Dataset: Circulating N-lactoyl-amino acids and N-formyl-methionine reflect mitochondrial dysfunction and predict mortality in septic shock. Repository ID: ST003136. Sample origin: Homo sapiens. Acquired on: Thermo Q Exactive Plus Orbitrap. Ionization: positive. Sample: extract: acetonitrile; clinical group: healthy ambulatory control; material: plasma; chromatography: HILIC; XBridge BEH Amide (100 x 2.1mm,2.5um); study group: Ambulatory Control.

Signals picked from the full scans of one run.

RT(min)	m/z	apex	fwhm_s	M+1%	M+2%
5.93	593.973	3.7e5	7	-	-
5.93	634.974	3.3e5	7	-	-
5.93	187.079	2.8e5	34	-	-
5.93	564.952	2.7e5	5	-	-
5.93	400.989	2.7e5	7	-	-
5.93	192.074	1.5e5	10	-	-
5.95	282.043	6.6e5	13	-	-
5.95	364.046	5.8e5	10	-	-
5.95	105.005	4.0e5	29	-	-
5.95	446.049	2.8e5	10	-	-
5.97	110.071	3.3e5	14	-	-
5.97	610.055	2.7e5	7	-	-
5.97	665.994	1.7e5	7	-	-
5.99	109.060	8.8e5	9	-	-
5.99	399.033	6.6e5	7	-	-
5.99	481.035	6.3e5	8	-	-
5.99	257.009	4.7e5	8	-	-
5.99	478.025	4.4e5	9	-	-
5.99	563.038	4.0e5	8	-	-
5.99	337.981	3.8e5	8	-	-
5.99	587.000	3.2e5	8	-	-
5.99	504.997	2.8e5	5	-	-
5.99	583.990	2.4e5	5	-	-
5.99	304.026	2.0e5	9	-	-
5.99	669.003	1.6e5	7	-	-
5.99	727.043	1.6e5	5	-	-
6.00	106.050	8.1e5	6	-	-
6.00	340.991	7.5e5	7	-	-
6.00	259.027	7.0e5	7	-	-
6.00	341.031	6.9e5	8	-	-
6.00	396.023	4.6e5	8	-	-
6.00	645.041	4.3e5	5	-	-
6.00	422.994	4.0e5	8	-	-
6.00	444.097	4.0e5	6	-	-
6.00	560.029	3.2e5	7	-	-
6.00	505.036	2.5e5	8	-	-
6.00	135.003	2.3e5	24	-	-
6.00	175.006	2.1e5	5	-	-
6.00	501.987	1.8e5	5	-	-
6.00	149.023	1.4e5	9	-	-
6.02	168.099	8.2e5	6	-	-
6.02	296.066	8.1e5	7	-	-
6.02	155.043	7.5e5	7	-	-
6.02	133.061	6.2e5	7	-	-
6.02	587.039	2.5e5	7	-	-
6.02	258.110	2.3e5	5	-	-
6.02	364.992	2.1e5	7	-	-
6.02	457.467	1.0e5	10	-	-
6.04	250.102	4.7e5	7	-	-
6.04	526.100	3.6e5	5	-	-
6.04	365.031	3.4e5	5	-	-
6.04	226.999	3.1e5	10	-	-
6.04	78.106	2.8e5	9	-	-
6.04	423.033	2.7e5	8	-	-
6.04	116.071	2.1e5	11	-	-
6.04	199.006	1.7e5	6	-	-
6.04	109.026	1.6e5	6	-	-
6.04	71.657	1.6e5	10	-	-
6.04	745.655	1.3e5	6	-	-
6.06	239.064	8.1e5	5	-	-
6.06	283.027	6.2e5	5	-	-
6.06	294.938	4.3e5	20	-	-
6.06	522.430	3.5e5	20	-	-
6.06	780.419	2.4e5	22	-	-
6.06	317.924	1.5e5	7	-	-
6.08	178.009	1.9e5	10	-	-
6.10	253.999	6.5e5	7	-	-
6.10	170.092	6.0e5	6	-	-
6.10	140.068	5.1e5	22	-	-
6.10	401.973	4.3e5	7	-	-
6.10	791.897	4.0e5	15	-	-
6.10	331.110	3.7e5	6	-	-
6.10	460.015	3.5e5	6	-	-
6.10	319.970	3.2e5	5	-	-
6.10	336.001	3.0e5	7	-	-
6.10	542.018	2.8e5	5	-	-
6.10	630.081	2.6e5	5	-	-
6.10	548.078	2.2e5	7	-	-
6.10	647.982	1.6e5	5	-	-
6.10	128.937	1.6e5	24	-	-
6.10	557.869	1.4e5	8	-	-
6.12	750.896	8.5e5	20	-	-
6.12	384.072	8.0e5	7	-	-
6.12	378.012	6.7e5	6	-	-
6.12	176.103	6.7e5	6	-	-
6.12	302.069	6.1e5	6	-	-
6.12	159.076	4.4e5	6	-	-
6.12	451.905	4.2e5	5	-	-
6.12	214.056	3.8e5	9	-	-
6.12	739.417	3.0e5	20	-	-
6.12	466.076	3.0e5	5	-	-
6.12	803.877	2.3e5	15	-	-
6.12	680.874	2.2e5	13	-	-
6.12	774.857	1.9e5	15	-	-
6.14	520.919	6.2e5	21	-	-
6.14	646.911	4.7e5	20	-	-
6.14	709.895	4.6e5	9	-	-
6.14	460.924	4.4e5	18	-	-
6.14	333.955	3.4e5	21	-	-
6.14	967.885	3.3e5	10	-	-
6.14	926.882	2.7e5	17	-	-
6.14	657.414	2.5e5	21	-	-
6.14	874.403	2.3e5	9	-	-
6.14	296.918	2.1e5	14	-	-
6.14	575.412	1.7e5	16	-	-
6.14	639.873	1.7e5	7	-	-
6.14	833.400	1.6e5	17	103	-
6.14	897.862	1.4e5	6	-	-
6.14	252.953	1.3e5	11	-	-
6.16	710.397	1.6e5	11	-	-
6.18	656.913	7.7e5	16	-	-
6.18	943.924	4.8e5	17	-	-
6.18	104.981	4.7e5	12	-	-
6.18	105.006	3.7e5	10	-	-
6.18	955.903	3.3e5	13	-	-
6.18	268.952	3.3e5	9	-	-
6.18	269.049	2.8e5	9	-	-
6.18	187.081	2.8e5	7	-	-
6.18	996.905	2.6e5	14	-	-
6.18	788.935	2.0e5	14	-	-
6.18	541.951	2.0e5	21	-	-
6.18	920.965	1.7e5	7	-	-
6.18	199.990	1.4e5	14	-	-
6.20	697.914	8.7e5	17	42	-
6.20	931.942	8.5e5	10	23	-
6.20	820.919	8.4e5	11	-	-
6.20	75.444	7.4e5	6	-	-
6.20	551.451	6.9e5	17	35	-
6.20	602.921	6.5e5	17	-	-
6.20	268.975	6.1e5	10	-	-
6.20	727.437	5.8e5	13	130	-
6.20	920.464	5.2e5	8	-	-
6.20	580.972	5.0e5	8	-	-
6.20	891.444	4.3e5	9	97	-
6.20	278.943	4.2e5	13	-	-
6.20	645.434	4.2e5	9	-	-
6.20	810.916	4.1e5	22	-	-
6.20	809.440	4.0e5	7	150	-
6.20	879.461	3.7e5	9	73	-
6.20	187.009	3.5e5	34	-	-
6.20	105.000	3.3e5	28	-	-
6.20	932.444	3.2e5	30	63	-
6.20	269.026	3.1e5	12	-	-
6.20	442.950	3.0e5	21	-	-
6.20	821.420	2.7e5	18	-	-
6.20	747.001	2.3e5	8	-	-
6.20	269.044	2.0e5	16	-	-
6.20	459.948	1.9e5	8	-	-
6.20	434.984	1.6e5	10	-	-
6.20	377.945	1.1e5	7	-	-
6.22	715.456	7.9e5	9	-	-
6.22	518.966	7.3e5	13	-	-
6.22	786.953	6.7e5	13	-	-
6.22	797.458	6.6e5	8	-	-
6.22	768.438	5.9e5	13	-	-
6.22	902.922	5.9e5	18	56	-
6.22	914.902	5.5e5	17	-	-
6.22	838.461	5.4e5	8	-	-
6.22	638.011	4.3e5	7	-	-
6.22	251.983	4.3e5	33	-	-
6.22	950.960	3.9e5	8	-	-
6.22	554.999	3.5e5	7	-	-
6.22	87.218	3.4e5	5	-	-
6.22	212.972	3.4e5	33	-	-
6.22	481.428	2.9e5	20	-	-
6.22	520.945	2.7e5	18	-	-
6.22	493.408	2.6e5	9	-	-
6.22	93.667	2.4e5	6	-	-
6.22	80.769	1.7e5	8	-	-
6.22	518.015	1.7e5	7	-	-
6.22	531.960	1.7e5	6	-	-
6.22	108.249	1.6e5	10	-	-
6.22	129.003	1.5e5	18	-	-
6.23	681.018	8.6e5	10	-	-
6.23	592.452	8.4e5	9	51	-
6.23	351.024	7.8e5	33	-	-
6.23	960.963	7.7e5	7	-	-
6.23	785.479	7.3e5	8	-	-
6.23	756.458	7.3e5	10	-	-
6.23	732.497	6.9e5	8	-	-
6.23	433.035	6.3e5	10	-	-
6.23	896.001	6.3e5	6	-	-
6.23	269.022	6.1e5	32	-	-
6.23	802.018	5.7e5	7	-	-
6.23	742.967	5.5e5	11	-	-
6.23	78.107	5.5e5	7	-	-
6.23	949.485	5.1e5	7	155	-
6.23	515.047	4.7e5	8	-	-
6.23	908.483	4.3e5	7	-	-
6.23	984.925	4.1e5	8	-	-
6.23	884.020	3.9e5	7	60	-
6.23	989.984	3.3e5	8	-	-
6.23	868.956	2.8e5	8	-	-
6.23	169.980	2.7e5	23	-	-
6.23	679.515	2.7e5	8	-	-
6.23	253.974	2.5e5	13	-	-
6.23	973.446	2.5e5	16	164	-
6.23	308.990	2.2e5	30	-	-
6.23	187.013	1.9e5	6	-	-
6.23	96.329	1.9e5	7	-	-
6.23	71.657	1.9e5	5	-	-
6.23	128.905	1.8e5	38	-	-
6.25	720.014	8.5e5	6	46	-
6.25	228.022	8.1e5	34	-	-
6.25	87.977	7.8e5	37	-	-
6.25	510.449	7.3e5	13	34	-
6.25	773.499	6.3e5	6	-	-
6.25	867.481	6.2e5	7	-	-
6.25	861.921	6.1e5	16	-	-
6.25	728.914	5.3e5	18	-	-
6.25	850.441	5.0e5	11	-	-
6.25	686.435	4.9e5	18	-	-
6.25	268.970	4.7e5	15	-	-
6.25	937.002	4.6e5	7	68	-
6.25	855.500	4.3e5	7	-	-
6.25	814.499	4.2e5	7	-	-
6.25	961.464	3.7e5	8	-	-
6.25	514.967	3.6e5	7	-	-
6.25	563.431	3.5e5	17	-	-
6.25	360.946	3.2e5	22	-	-
6.25	354.009	2.7e5	13	-	-
6.25	706.932	2.6e5	9	-	-
6.25	844.880	2.0e5	20	-	-
6.25	688.957	2.0e5	7	-	-
6.25	534.410	1.8e5	16	-	-
6.25	636.945	1.1e5	10	-	-
6.27	270.977	8.8e5	34	-	-
6.27	586.891	8.7e5	18	-	-
6.27	533.908	7.3e5	17	-	-
6.27	738.917	6.5e5	21	-	-
6.27	439.925	4.9e5	9	-	-
6.27	469.447	4.1e5	14	-	-
6.27	873.900	3.9e5	13	-	-
6.27	399.927	3.7e5	13	-	-
6.27	564.909	3.7e5	13	-	-
6.27	542.927	3.7e5	5	-	-
6.27	684.925	3.3e5	20	-	-
6.27	624.929	3.2e5	22	-	-
6.27	482.906	3.0e5	17	-	-
6.27	616.413	2.3e5	13	-	-
6.27	606.955	2.3e5	20	-	-
6.27	522.928	2.1e5	8	-	-
6.27	648.891	1.9e5	15	-	-
6.29	438.916	8.8e5	21	-	-
6.29	504.888	8.5e5	7	-	-
6.29	627.022	6.2e5	3	-	-
6.29	422.885	6.0e5	5	-	-
6.29	356.913	4.7e5	20	-	-
6.29	225.034	3.1e5	5	-	-
6.29	692.854	2.7e5	16	-	-
6.29	400.903	2.6e5	9	-	-
6.29	378.921	2.2e5	23	-	-
6.29	446.845	1.5e5	7	-	-
6.31	441.034	8.7e5	5	-	-
6.31	503.008	8.3e5	3	25	-
6.31	568.980	5.6e5	3	-	-
6.31	244.079	5.1e5	3	-	-
6.31	318.900	3.6e5	7	-	-
6.31	585.011	3.4e5	3	-	-
6.31	340.882	3.3e5	7	-	-
6.31	296.918	2.9e5	3	-	-
6.31	592.940	2.5e5	5	-	-
6.31	546.997	2.1e5	3	-	-
6.31	208.939	1.6e5	5	-	-
6.31	78.956	1.5e5	14	-	-
6.33	443.013	8.5e5	6	22	13
6.33	695.072	6.7e5	5	49	34
6.33	717.054	5.4e5	5	47	35
6.33	396.987	1.5e5	7	-	-
6.33	488.975	1.2e5	4	-	-
6.33	264.119	1.0e5	7	-	-
6.33	780.030	8.4e4	4	-	-
6.33	340.111	5.1e4	6	-	-
6.35	198.085	8.7e5	8	-	-
6.35	673.090	8.5e5	5	55	37
6.35	155.043	4.5e5	6	-	-
6.35	151.048	4.0e5	6	-	-
6.35	739.036	3.5e5	6	56	37
6.35	353.023	2.2e5	7	-	-
6.35	375.005	2.0e5	6	-	-
6.35	152.032	1.9e5	7	-	-
6.35	114.066	1.8e5	6	-	-
6.35	185.032	1.6e5	8	-	-
6.35	159.113	1.5e5	8	-	-
6.35	262.081	1.5e5	6	-	-
6.35	823.018	1.2e5	5	-	-
6.35	260.074	1.1e5	5	-	-
6.35	263.056	1.1e5	6	-	-
6.35	268.101	1.0e5	5	-	-
6.35	781.027	9.3e4	5	-	-
6.35	285.069	9.3e4	5	-	-
6.35	78.765	9.1e4	5	-	-
6.35	217.155	8.4e4	7	-	-
6.35	289.071	6.6e4	7	-	-
6.35	386.124	6.4e4	12	-	-
6.35	239.064	6.3e4	5	-	-
6.35	367.991	6.0e4	8	-	-
6.35	142.035	5.4e4	6	-	-
6.35	330.098	5.1e4	8	-	-
6.35	122.096	3.8e4	20	-	-
6.35	120.081	3.4e4	18	-	-
6.37	176.103	3.4e5	8	-	-
6.37	165.051	2.8e5	10	-	-
6.37	93.065	1.8e5	27	-	-
6.37	318.129	1.7e5	8	-	-
6.37	331.111	1.1e5	5	-	-
6.37	227.064	9.9e4	6	-	-
6.37	203.103	9.6e4	5	-	-
6.37	288.119	9.5e4	7	-	-
6.37	351.013	7.0e4	20	-	-
6.37	266.094	6.9e4	5	-	-
6.37	375.139	4.8e4	7	-	-
6.37	124.024	4.8e4	7	-	-
6.37	171.090	4.5e4	17	-	-
6.37	130.109	3.7e4	18	-	-
6.37	77.070	3.5e4	17	-	-
6.39	324.149	1.0e5	8	-	-
6.39	263.087	7.9e4	7	-	-
6.39	258.110	7.2e4	7	-	-
6.39	98.060	5.3e4	17	-	-
6.39	167.048	4.8e4	7	-	-
6.39	585.199	3.9e4	5	-	-
6.39	92.037	3.8e4	18	-	-
6.39	109.076	3.5e4	18	-	-
6.41	392.116	2.8e5	10	-	-
6.41	263.124	1.9e5	7	-	-
6.41	157.074	1.8e5	13	-	-
6.41	395.117	1.4e5	10	-	-
6.41	95.060	1.2e5	38	-	-
6.41	146.117	1.1e5	16	-	-
6.41	204.123	7.8e4	21	-	-
6.41	76.076	6.1e4	18	-	-
6.41	501.198	5.6e4	10	-	-
6.41	112.087	4.3e4	17	-	-
6.41	532.214	4.0e4	6	-	-
6.41	224.095	3.9e4	16	-	-
6.41	334.137	3.5e4	10	-	-
6.41	178.107	3.4e4	6	-	-
6.41	249.119	3.1e4	5	-	-
6.41	572.235	2.8e4	7	-	-
6.41	377.165	2.8e4	5	-	-
6.43	257.074	3.3e5	11	11	-
6.43	194.033	2.3e5	12	-	-
6.43	359.124	1.9e5	13	-	-
6.43	144.102	1.6e5	21	-	-
6.43	147.113	1.4e5	21	-	-
6.43	108.056	1.3e5	18	-	-
6.43	81.045	1.1e5	122	-	-
6.43	257.062	1.1e5	9	-	-
6.43	153.158	9.1e4	20	-	-
6.43	430.161	8.2e4	10	-	-
6.43	229.129	8.1e4	9	-	-
6.43	93.045	6.7e4	18	-	-
6.43	82.052	6.5e4	18	-	-
6.43	116.107	6.3e4	21	-	-
6.43	279.044	5.2e4	6	-	-
6.43	232.129	4.8e4	5	-	-
6.43	130.159	4.8e4	20	-	-
6.43	464.882	3.9e4	5	-	-
6.43	199.180	3.2e4	18	-	-
6.45	111.055	2.4e5	22	-	-
6.45	279.056	1.2e5	7	-	-
6.45	301.038	7.4e4	6	-	-
6.45	111.068	3.0e4	15	-	-
6.47	337.153	1.3e5	11	-	-
6.47	349.110	1.3e5	7	-	-
6.47	250.892	1.1e5	9	-	-
6.47	399.127	9.9e4	9	-	-
6.47	191.066	7.3e4	11	-	-
6.47	184.920	7.1e4	9	-	-
6.47	99.067	5.4e4	15	-	-
6.47	290.884	5.1e4	7	-	-
6.47	245.113	4.3e4	9	-	-
6.47	253.090	3.9e4	5	-	-
6.47	275.072	3.9e4	6	-	-
6.47	266.923	3.5e4	6	-	-
6.49	371.187	1.5e5	12	-	-
6.49	368.002	8.1e4	7	-	-
6.49	119.090	7.7e4	18	-	-
6.49	175.119	7.5e4	16	-	-
6.49	259.140	4.4e4	12	-	-
6.49	151.070	4.4e4	12	-	-
6.49	375.098	4.2e4	6	-	-
6.49	89.042	4.1e4	12	-	-
6.51	346.020	2.7e5	9	-	-
6.51	310.877	7.6e4	9	-	-
6.51	328.926	7.4e4	9	-	-
6.51	352.888	7.4e4	9	-	-
6.51	342.016	4.9e4	9	-	-
6.51	172.096	3.6e4	15	-	-
6.51	368.919	3.4e4	9	-	-
6.53	298.101	1.8e5	6	-	-
6.53	365.203	1.6e5	6	-	-
6.53	90.055	1.3e5	23	-	-
6.53	371.223	1.0e5	7	-	-
6.53	253.079	6.4e4	5	-	-
6.53	138.066	4.4e4	20	-	-
6.55	116.071	8.9e5	18	5	3
6.55	382.837	8.2e5	6	-	-
6.55	284.870	6.2e5	6	-	-
